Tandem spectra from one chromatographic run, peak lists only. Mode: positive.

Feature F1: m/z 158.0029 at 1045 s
over 50%: [125.0027]
15 to 50%: [97.0080, 106.9923]
4 to 15%: [55.9352, 78.9976, 111.9686, 128.9508, 135.9452, 146.9613, 153.9559]
up to 4%: [70.9425, 72.9378, 88.9689, 90.9482, 125.9611, 129.9787]

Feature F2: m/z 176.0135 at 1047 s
over 50%: [125.0026]
15 to 50%: [97.0080, 106.9922, 146.9612, 158.0027, 176.0133]
4 to 15%: [55.9352, 78.9976, 125.9610, 128.9508, 135.9452, 153.9557]
up to 4%: [88.9690, 90.9482, 107.9508, 130.0651, 148.0182, 158.9613]

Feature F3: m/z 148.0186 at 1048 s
over 50%: [97.0081, 138.0345, 148.0185]
15 to 50%: [55.9692, 120.0242, 120.0451, 120.0550]

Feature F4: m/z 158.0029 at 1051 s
over 50%: [125.0027]
15 to 50%: [97.0081, 106.9923]
4 to 15%: [55.9352, 78.9976, 111.9686, 128.9508, 146.9613, 153.9559]
up to 4%: [70.9425, 72.9378, 90.9482, 125.9611, 129.9789, 135.9453, 158.0033]

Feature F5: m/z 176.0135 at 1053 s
over 50%: [125.0027]
15 to 50%: [97.0080, 106.9923, 146.9612, 158.0028, 176.0133]
4 to 15%: [55.9352, 78.9976, 88.9691, 128.9509, 135.9454, 153.9558]
up to 4%: [72.9377, 90.9480, 107.9507, 125.9609, 130.0651, 148.0179]

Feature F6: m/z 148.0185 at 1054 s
over 50%: [97.0077, 130.0286, 148.0190]
15 to 50%: [74.0072, 120.0239, 120.0450, 138.0345]

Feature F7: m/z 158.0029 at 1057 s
over 50%: [125.0026]
15 to 50%: [97.0080, 106.9922]
4 to 15%: [55.9352, 78.9976, 111.9686, 128.9507, 146.9612, 153.9557]
up to 4%: [70.9425, 72.9378, 90.9481, 125.9610, 129.9791, 135.9450]

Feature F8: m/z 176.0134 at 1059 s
over 50%: [125.0026]
15 to 50%: [97.0080, 106.9922, 128.9507, 146.9613, 158.0027, 176.0133]
4 to 15%: [55.9352, 78.9976, 125.9609, 135.9452, 153.9559]
up to 4%: [72.9378, 88.9690, 90.9485, 130.0653, 158.9611, 166.0286]

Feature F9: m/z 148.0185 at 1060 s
over 50%: [97.0078, 130.0291]
15 to 50%: [92.0500, 100.0638, 115.0205, 120.0811, 133.9777]

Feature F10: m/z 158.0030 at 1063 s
over 50%: [125.0027]
15 to 50%: [97.0081, 106.9923]
4 to 15%: [55.9352, 78.9976, 111.9686, 128.9508, 146.9613, 153.9559]
up to 4%: [70.9425, 72.9378, 88.9689, 90.9483, 125.9612, 129.9792, 135.9454, 158.0030]

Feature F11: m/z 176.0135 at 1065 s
over 50%: [125.0027]
15 to 50%: [97.0081, 106.9923, 146.9613, 158.0028, 176.0133]
4 to 15%: [55.9352, 78.9976, 128.9509, 135.9453, 153.9559]
up to 4%: [72.9379, 88.9689, 90.9481, 125.9611, 130.0652, 148.0185, 158.9619]

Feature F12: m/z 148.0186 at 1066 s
over 50%: [97.0080, 120.0446, 130.0285, 148.0190]
15 to 50%: [79.9031, 96.9487, 145.8850]

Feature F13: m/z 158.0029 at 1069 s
over 50%: [125.0026]
15 to 50%: [97.0080, 106.9922]
4 to 15%: [55.9352, 78.9976, 128.9508, 146.9612, 153.9557]
up to 4%: [70.9425, 72.9378, 90.9482, 111.9685, 125.9610, 129.9791, 135.9453]

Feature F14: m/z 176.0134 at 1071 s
over 50%: [125.0026]
15 to 50%: [97.0080, 106.9922, 128.9508, 146.9613, 158.0027, 176.0133]
4 to 15%: [55.9352, 78.9975, 135.9453, 153.9558]
up to 4%: [72.9379, 88.9690, 90.9485, 125.9612, 130.0651, 148.0185, 158.9612]

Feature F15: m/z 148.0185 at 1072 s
over 50%: [97.0081, 138.0343, 148.0187]
15 to 50%: [92.0497, 97.9479, 120.0245, 120.0449, 121.8618, 130.0080, 130.0855, 141.1114]

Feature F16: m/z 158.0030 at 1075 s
over 50%: [125.0027]
15 to 50%: [97.0081, 106.9923]
4 to 15%: [55.9352, 78.9977, 128.9509, 146.9613, 153.9558]
up to 4%: [70.9426, 72.9378, 111.9687, 125.9613, 129.9790, 135.9452]

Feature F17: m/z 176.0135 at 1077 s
over 50%: [125.0026]
15 to 50%: [97.0081, 106.9923, 128.9508, 146.9613, 158.0028, 176.0133]
4 to 15%: [55.9352, 78.9976, 135.9455, 153.9559]
up to 4%: [72.9377, 88.9689, 90.9483, 125.9611, 130.0651, 148.0187, 158.9613]

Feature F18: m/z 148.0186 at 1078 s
over 50%: [97.0081, 130.0290, 148.0184]
15 to 50%: [56.9024, 82.0269, 120.0235, 120.0446, 120.0559, 138.0326]

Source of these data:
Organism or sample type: Homo sapiens
Study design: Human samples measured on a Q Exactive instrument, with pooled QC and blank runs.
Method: Q Exactive
Title: data grenoble-08-06-2020-blabla
MassIVE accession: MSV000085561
